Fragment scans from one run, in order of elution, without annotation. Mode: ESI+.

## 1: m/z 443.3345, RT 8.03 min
m/z	I
179.0671	10
231.0302	2
259.0316	6
315.0958	8
333.1027	4
343.1624	3
371.1646	2
389.1689	11
390.1711	2
443.3341	100

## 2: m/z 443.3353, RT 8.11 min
m/z	I
111.0454	2
149.1324	2
161.1329	3
443.3349	100

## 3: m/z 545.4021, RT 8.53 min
m/z	I
545.3451	10
545.4005	100

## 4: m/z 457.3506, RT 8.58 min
m/z	I
147.1174	5
457.3494	100

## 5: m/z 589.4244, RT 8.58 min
m/z	I
133.1015	4
200.9485	5
558.0159	8
587.3552	5
587.5466	17
589.4271	100

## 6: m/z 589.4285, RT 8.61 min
m/z	I
200.9524	6
558.0163	15
586.0527	5
587.5469	28
589.4288	100

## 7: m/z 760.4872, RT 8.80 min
m/z	I
128.9510	3
133.0865	3
184.0704	4
757.4512	3
757.4928	4
760.4858	100

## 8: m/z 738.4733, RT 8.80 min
m/z	I
265.1392	2
735.4548	5
736.5090	2
738.4727	100

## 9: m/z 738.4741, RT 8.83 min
m/z	I
131.0700	4
735.4173	4
735.4684	5
735.5342	5
736.4964	5
738.4728	100

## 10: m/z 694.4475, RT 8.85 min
m/z	I
89.0594	2
133.0844	2
144.0768	1
221.1167	1
226.9533	2
691.4147	2
691.4515	2
691.4849	2
692.5117	2
694.4463	100

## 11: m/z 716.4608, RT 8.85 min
m/z	I
166.0861	3
716.4596	100

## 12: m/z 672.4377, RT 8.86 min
m/z	I
200.9531	3
216.9267	2
283.2646	1
336.9288	1
669.4304	2
670.4431	2
672.4341	100

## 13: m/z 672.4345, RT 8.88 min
m/z	I
133.0847	1
200.9502	1
283.2635	2
672.4324	100

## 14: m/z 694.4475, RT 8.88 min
m/z	I
90.9766	2
216.9207	2
628.4052	2
691.4995	16
692.4922	15
694.4454	100

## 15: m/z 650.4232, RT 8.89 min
m/z	I
89.0585	2
144.0768	1
211.1019	1
647.3996	2
647.4691	4
648.3792	1
648.4323	2
650.4220	100

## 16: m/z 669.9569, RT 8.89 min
m/z	I
133.0864	66
200.9524	76
283.2605	80
295.1558	56
311.2945	100
312.2988	81
667.4456	95
668.3897	62

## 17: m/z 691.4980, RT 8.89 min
m/z	I
177.1118	14
628.4081	16
689.4286	23
691.4915	100

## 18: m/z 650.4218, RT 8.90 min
m/z	I
144.0744	1
283.2599	1
647.4050	3
647.4678	10
648.4185	1
648.4691	4
650.4212	100

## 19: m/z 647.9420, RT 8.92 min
m/z	I
89.0607	38
177.1136	51
645.4228	63
646.4128	100

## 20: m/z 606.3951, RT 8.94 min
m/z	I
89.0611	1
133.0839	2
200.9504	1
216.9264	1
283.2654	1
336.9283	1
603.4435	15
604.3755	1
604.4479	3
606.3939	100

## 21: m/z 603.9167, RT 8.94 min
m/z	I
133.0846	65
200.9546	77
323.1501	38
427.3571	61
441.3123	37
602.3705	100

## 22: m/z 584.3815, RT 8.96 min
m/z	I
89.0585	1
134.0996	1
209.0768	1
311.2939	1
419.2058	1
558.0157	3
582.4084	1
584.3812	100

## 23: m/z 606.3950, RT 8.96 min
m/z	I
133.0861	2
197.0777	1
200.9550	3
209.0765	2
283.2619	3
603.4435	16
604.4434	2
604.5736	2
606.3958	100

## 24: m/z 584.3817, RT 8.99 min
m/z	I
123.0442	3
133.0827	2
323.1423	2
541.2840	2
558.0166	2
581.3655	3
584.3815	100

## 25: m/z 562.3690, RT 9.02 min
m/z	I
128.9512	3
282.2803	12
299.3087	4
310.3108	15
311.3167	2
559.1343	18
559.4188	11
560.1353	14
560.4244	4
562.3692	100

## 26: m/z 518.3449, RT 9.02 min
m/z	I
164.0800	3
515.3945	20
516.3924	5
518.3423	100

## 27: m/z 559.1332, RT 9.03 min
m/z	I
128.9527	4
147.1152	5
158.9648	4
223.0653	4
226.9545	5
261.1444	5
519.3002	8
520.3144	5
557.3550	5
559.1301	100

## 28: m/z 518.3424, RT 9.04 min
m/z	I
80.9499	3
213.1112	2
515.3887	20
516.3952	10
518.3430	100

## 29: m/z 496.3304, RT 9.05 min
m/z	I
205.0409	4
494.5700	10
496.3286	100

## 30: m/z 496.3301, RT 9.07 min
m/z	I
247.2408	6
493.3906	7
494.5645	29
496.3268	100

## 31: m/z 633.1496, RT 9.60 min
m/z	I
123.0406	3
223.0641	9
225.0618	5
283.2633	4
285.0166	3
329.2405	4
357.0703	9
431.0865	3
631.4218	5
633.1491	100

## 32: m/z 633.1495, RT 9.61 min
m/z	I
65.9671	4
252.8813	5
283.2631	7
296.1163	4
300.0636	4
335.2129	5
355.0727	7
357.0654	4
631.4573	4
633.1501	100

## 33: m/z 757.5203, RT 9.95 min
m/z	I
181.0803	5
184.0719	9
757.5158	100

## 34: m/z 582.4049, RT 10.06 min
m/z	I
90.9777	4
140.0702	4
184.8883	7
211.0963	5
284.8113	5
558.0153	9
579.6672	13
580.6597	4
582.4031	100

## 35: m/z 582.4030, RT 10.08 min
m/z	I
107.9672	6
123.0406	4
184.8887	10
242.8462	4
267.1236	4
346.7788	4
558.0170	14
579.6600	7
580.6750	4
582.4019	100

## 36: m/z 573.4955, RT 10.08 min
m/z	I
184.8893	7
242.8529	5
252.8778	6
342.7745	6
346.7939	6
571.4207	10
571.4727	15
573.4971	100

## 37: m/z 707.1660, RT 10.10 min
m/z	I
123.0412	4
149.0438	4
184.0715	3
209.0815	3
223.0616	3
299.0684	3
357.0759	3
446.7155	3
705.4891	7
707.1693	100

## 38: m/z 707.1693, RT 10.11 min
m/z	I
184.8886	4
223.0630	5
225.0595	3
281.0492	3
300.0608	3
357.0687	5
359.0260	3
704.5018	3
705.4913	7
707.1689	100

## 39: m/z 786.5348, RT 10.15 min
m/z	I
179.1048	5
184.0725	100
185.0751	6
197.0809	8
284.8208	5
285.8188	5
605.5511	5
786.5363	82

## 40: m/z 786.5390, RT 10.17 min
m/z	I
82.9440	6
184.0736	91
185.0776	8
190.9016	5
216.9199	6
284.8069	5
365.1626	4
786.5385	100

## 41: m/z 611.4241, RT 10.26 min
m/z	I
184.8915	7
193.0846	6
197.0817	5
283.2646	12
293.1376	8
609.3552	5
611.4269	100

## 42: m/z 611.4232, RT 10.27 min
m/z	I
107.9685	5
123.0412	5
163.0682	4
181.0832	4
184.8871	7
611.4235	100

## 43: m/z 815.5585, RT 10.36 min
m/z	I
162.9070	4
181.0913	4
184.0728	65
185.0779	6
209.0776	6
284.8139	7
633.5741	6
813.5132	4
815.5587	100

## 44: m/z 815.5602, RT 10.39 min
m/z	I
184.0733	84
185.0754	4
216.9248	6
284.8155	10
815.5571	100

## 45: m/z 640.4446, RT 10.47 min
m/z	I
255.1256	4
283.2609	17
311.2931	21
312.2953	6
411.3675	4
469.3289	9
638.6117	9
640.4437	100

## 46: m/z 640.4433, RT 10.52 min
m/z	I
158.9606	5
223.0936	7
255.1208	7
283.2593	13
284.2664	5
284.8100	5
311.2919	17
342.7744	6
638.6124	10
640.4444	100

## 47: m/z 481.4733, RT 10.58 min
m/z	I
198.1857	10
225.2329	12
226.2182	97
227.2219	11
243.2426	12
254.2525	9
281.2961	11
282.2799	100
283.2824	14
299.3018	14

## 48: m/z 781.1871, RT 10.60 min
m/z	I
197.0798	4
223.0654	5
299.0607	7
300.0613	5
355.0746	5
356.0725	9
357.0708	5
357.1458	4
371.1052	4
781.1886	100

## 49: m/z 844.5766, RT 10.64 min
m/z	I
181.0806	6
209.0764	7
283.1167	6
284.8105	9
841.6597	7
844.5786	100

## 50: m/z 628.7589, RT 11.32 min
m/z	I
123.0422	5
153.0517	6
193.0794	7
209.0801	5
323.1400	6
625.3029	5
625.3920	8
626.3122	6
626.3992	14
628.7584	100

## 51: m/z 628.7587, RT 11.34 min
m/z	I
209.0790	13
221.1148	8
235.0977	8
237.1094	15
271.1122	8
281.1322	9
625.3351	13
625.3868	13
626.3785	10
628.7568	100

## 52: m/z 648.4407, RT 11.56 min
m/z	I
123.0432	9
153.0546	5
197.0759	5
216.9220	5
226.9496	6
277.1390	5
345.1470	5
645.5011	5
645.5445	5
648.4383	100

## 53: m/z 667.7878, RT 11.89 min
m/z	I
123.0420	6
137.0573	9
193.0820	7
237.1116	7
311.2931	16
665.4568	18
665.7076	32
665.9576	28
666.2148	12
667.7878	100

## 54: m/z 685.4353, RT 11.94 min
m/z	I
685.4349	100

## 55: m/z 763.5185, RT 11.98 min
m/z	I
101.0714	100
102.0741	8
137.0547	6
158.9623	8
175.0365	6
226.9505	13
313.1677	5
761.4197	5

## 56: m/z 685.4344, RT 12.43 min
m/z	I
158.9642	6
181.0821	6
226.9492	6
235.1305	5
311.1474	4
353.1663	4
683.3521	4
683.4352	6
683.6404	5
685.4351	100

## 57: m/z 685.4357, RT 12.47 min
m/z	I
137.0575	5
158.9654	6
195.0993	4
197.0768	5
226.9526	5
253.1030	4
309.1705	4
329.1561	6
683.4199	4
685.4379	100

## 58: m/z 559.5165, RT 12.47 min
m/z	I
123.0383	5
132.9879	5
158.9631	6
181.0804	4
197.0773	8
226.9516	6
237.1137	4
255.1194	5
557.2429	4
559.5162	100

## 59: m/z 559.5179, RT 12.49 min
m/z	I
90.9755	6
165.0543	3
197.0767	4
237.1119	6
255.1248	3
283.1083	3
557.3842	3
557.4200	4
557.4989	5
559.5159	100

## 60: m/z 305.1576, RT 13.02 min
m/z	I
167.9963	3
212.2447	4
303.1374	13
305.1572	100

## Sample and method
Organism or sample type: Homo sapiens
Instrument: maXis
Study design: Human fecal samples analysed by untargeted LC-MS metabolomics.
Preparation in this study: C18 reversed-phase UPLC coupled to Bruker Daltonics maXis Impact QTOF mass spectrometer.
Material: feces
Method: C18 reversed-phase UPLC, Bruker maXis Impact QTOF
Dataset: ONR - Human- QTOF
MassIVE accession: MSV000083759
